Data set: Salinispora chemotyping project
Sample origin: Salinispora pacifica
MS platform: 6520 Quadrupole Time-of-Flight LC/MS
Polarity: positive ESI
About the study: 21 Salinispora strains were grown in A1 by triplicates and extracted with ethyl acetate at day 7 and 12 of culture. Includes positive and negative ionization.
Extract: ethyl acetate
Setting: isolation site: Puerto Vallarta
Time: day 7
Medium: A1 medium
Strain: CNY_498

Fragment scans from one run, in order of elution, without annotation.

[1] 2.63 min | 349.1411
<peaks>
[100.942]=64
[104.075]=298
[109.068]=235
[113.093]=48
[117.080]=558
[117.121]=42
[133.061]=131
[137.059]=999
[137.118]=37
[187.975]=32
</peaks>

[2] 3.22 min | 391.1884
<peaks>
[105.072]=229
[105.088]=60
[109.066]=163
[123.034]=250
[123.062]=33
[123.077]=97
[133.066]=116
[137.060]=999
[137.104]=27
[137.122]=29
[147.076]=136
[151.069]=92
[165.092]=163
[166.087]=147
[179.008]=311
[179.075]=26
[207.098]=354
[235.034]=335
[235.206]=27
[236.040]=65
[249.051]=182
[263.064]=290
</peaks>

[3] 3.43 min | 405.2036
<peaks>
[105.068]=107
[107.051]=45
[109.065]=473
[111.042]=165
[119.048]=61
[123.080]=110
[133.064]=194
[136.919]=119
[137.060]=999
[138.058]=100
[147.081]=106
[151.074]=360
[155.064]=84
[155.076]=68
[181.028]=200
[200.800]=44
[217.028]=70
[235.036]=777
[235.238]=50
[235.286]=70
[236.035]=105
[249.048]=297
</peaks>

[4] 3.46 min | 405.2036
<peaks>
[137.070]=47
[137.175]=22
[155.068]=74
[165.086]=134
[235.002]=79
[235.036]=999
[235.094]=34
[235.842]=25
[235.858]=13
[235.927]=13
[236.031]=105
[249.045]=132
[249.094]=21
[249.308]=19
[263.067]=233
[358.703]=17
[405.201]=126
</peaks>

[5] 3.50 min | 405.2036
<peaks>
[107.086]=519
[107.115]=60
[109.071]=288
[137.057]=369
[137.077]=128
[165.091]=377
[181.941]=270
[211.117]=60
[217.026]=356
[235.037]=999
[235.078]=62
[249.170]=151
[249.188]=48
[392.136]=47
</peaks>

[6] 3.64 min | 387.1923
<peaks>
[175.013]=113
[227.055]=12
[231.077]=75
[231.115]=15
[231.253]=29
[232.079]=35
[275.071]=69
[328.293]=12
[331.131]=999
[331.173]=78
[331.213]=23
[332.091]=35
[332.135]=362
[384.996]=12
[387.194]=908
</peaks>

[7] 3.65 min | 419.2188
<peaks>
[105.068]=744
[105.106]=51
[109.059]=227
[112.052]=51
[137.057]=59
[150.001]=147
[151.074]=663
[165.085]=131
[169.220]=51
[233.730]=135
[235.036]=999
[235.099]=44
[235.180]=120
[235.826]=88
[249.049]=730
[249.067]=585
[263.064]=177
[264.064]=212
[318.125]=66
[398.321]=58
[402.198]=401
[419.213]=205
</peaks>

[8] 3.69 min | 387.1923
<peaks>
[175.015]=374
[175.056]=14
[176.094]=63
[181.082]=135
[219.170]=188
[227.040]=130
[231.077]=153
[275.068]=74
[277.304]=123
[329.318]=56
[329.895]=66
[331.129]=999
[331.265]=95
[331.717]=57
[331.767]=41
[341.889]=20
[387.190]=69
</peaks>

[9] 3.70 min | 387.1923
<peaks>
[128.065]=170
[174.008]=260
[175.016]=999
[175.069]=33
[245.167]=78
</peaks>

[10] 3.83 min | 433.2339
<peaks>
[105.069]=80
[107.085]=128
[109.064]=508
[119.045]=706
[119.085]=663
[119.114]=45
[119.148]=51
[124.046]=868
[124.076]=59
[127.066]=197
[127.093]=66
[129.067]=405
[137.058]=892
[137.094]=234
[141.852]=37
[151.073]=999
[165.088]=162
[187.079]=96
[202.758]=44
[263.193]=165
[268.823]=51
[286.724]=81
</peaks>

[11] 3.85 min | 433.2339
<peaks>
[109.065]=50
[121.100]=123
[136.959]=22
[137.060]=410
[137.098]=18
[138.063]=107
[165.088]=96
[180.073]=20
[205.118]=40
[207.037]=33
[233.773]=13
[235.036]=999
[235.102]=22
[235.121]=13
[263.036]=27
[263.068]=244
</peaks>

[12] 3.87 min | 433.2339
<peaks>
[125.136]=42
[133.064]=72
[133.091]=13
[137.059]=173
[139.150]=83
[181.188]=36
[233.772]=17
[234.123]=13
[234.977]=65
[235.037]=999
[235.126]=24
[235.226]=25
[235.733]=18
[236.039]=170
[249.046]=133
[263.068]=86
[402.192]=27
[415.220]=36
[415.368]=17
[415.488]=13
[416.228]=29
[416.269]=39
</peaks>

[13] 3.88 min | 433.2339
<peaks>
[109.063]=293
[109.107]=15
[137.060]=999
[137.110]=59
[138.053]=92
[138.114]=56
[147.076]=30
[179.001]=139
[235.036]=864
[236.049]=121
[242.260]=38
[286.082]=24
[319.784]=18
</peaks>

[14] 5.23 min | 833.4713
<peaks>
[233.762]=101
[233.779]=62
[235.036]=888
[235.094]=40
[236.098]=79
[236.173]=34
[401.710]=35
[403.420]=34
[417.232]=999
[417.378]=94
[418.239]=170
[829.238]=50
</peaks>

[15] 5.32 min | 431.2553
<peaks>
[105.035]=225
[105.069]=999
[107.084]=348
[108.096]=142
[109.038]=402
[135.040]=270
[135.072]=66
[151.074]=552
[279.919]=192
[344.178]=58
</peaks>

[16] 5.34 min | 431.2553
<peaks>
[105.068]=106
[151.073]=228
[151.122]=12
[249.053]=999
[249.110]=30
[249.132]=11
[249.266]=18
[249.957]=16
[249.978]=14
[250.057]=90
[263.069]=92
[302.060]=18
[340.233]=30
</peaks>

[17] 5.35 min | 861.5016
<peaks>
[249.052]=473
[249.094]=39
[249.248]=58
[250.060]=168
[260.963]=19
[271.282]=19
[275.829]=31
[335.721]=50
[400.755]=42
[428.390]=23
[431.254]=999
[431.374]=112
[431.396]=24
[432.056]=46
[546.741]=35
[547.286]=38
[620.476]=19
[855.841]=35
[856.023]=62
[861.507]=259
</peaks>

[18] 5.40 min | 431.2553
<peaks>
[107.048]=123
[119.047]=106
[123.078]=281
[137.059]=999
[149.129]=262
[152.076]=81
[217.021]=268
[217.043]=140
[235.035]=660
[249.050]=246
[251.874]=41
</peaks>

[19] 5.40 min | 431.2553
<peaks>
[109.063]=90
[137.058]=999
[137.114]=46
[151.074]=331
[234.188]=51
</peaks>

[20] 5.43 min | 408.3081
<peaks>
[122.059]=288
[122.103]=27
[123.116]=183
[123.141]=23
[150.084]=36
[192.135]=264
[220.166]=117
[221.176]=999
[222.186]=98
[222.211]=32
[238.226]=37
[249.029]=33
[250.178]=290
[250.232]=32
[251.179]=113
[251.217]=22
[266.173]=288
[326.720]=22
[363.033]=25
[363.299]=84
[391.330]=59
[392.343]=15
</peaks>

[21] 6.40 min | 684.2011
<peaks>
[134.939]=20
[207.035]=158
[222.076]=206
[281.048]=122
[281.247]=27
[300.020]=48
[341.020]=999
[341.079]=48
[341.347]=34
[342.010]=151
[342.810]=17
[342.855]=17
[349.972]=54
[355.073]=271
[355.127]=27
[355.667]=35
[400.978]=176
[401.062]=21
[430.798]=20
[432.961]=27
[461.183]=64
[474.018]=202
</peaks>

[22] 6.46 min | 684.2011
<peaks>
[121.001]=19
[147.059]=73
[147.088]=20
[215.267]=10
[221.093]=59
[221.168]=10
[281.049]=172
[291.908]=8
[341.021]=64
[355.069]=86
[355.331]=22
[372.730]=23
[401.034]=27
[429.081]=69
[432.063]=11
[464.279]=13
[482.960]=16
[491.216]=8
[502.384]=10
[649.755]=16
[680.539]=17
[684.201]=999
</peaks>

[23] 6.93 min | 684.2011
<peaks>
[184.929]=18
[263.939]=39
[270.921]=18
[341.015]=26
[355.070]=244
[369.245]=15
[372.079]=123
[389.117]=28
[400.981]=265
[401.020]=41
[404.406]=18
[426.427]=27
[429.023]=130
[429.072]=16
[430.098]=31
[445.114]=31
[482.865]=144
[489.059]=72
[494.274]=26
[644.117]=43
[684.202]=999
</peaks>

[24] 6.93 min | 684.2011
<peaks>
[281.053]=753
[335.281]=83
[341.014]=573
[341.060]=93
[355.064]=799
[358.414]=63
[420.768]=72
[421.467]=87
[427.152]=86
[427.346]=124
[429.084]=762
[429.362]=85
[430.093]=582
[430.798]=187
[430.972]=244
[430.996]=105
[432.125]=58
[442.892]=108
[479.792]=93
[505.469]=72
[651.556]=85
[684.202]=999
</peaks>
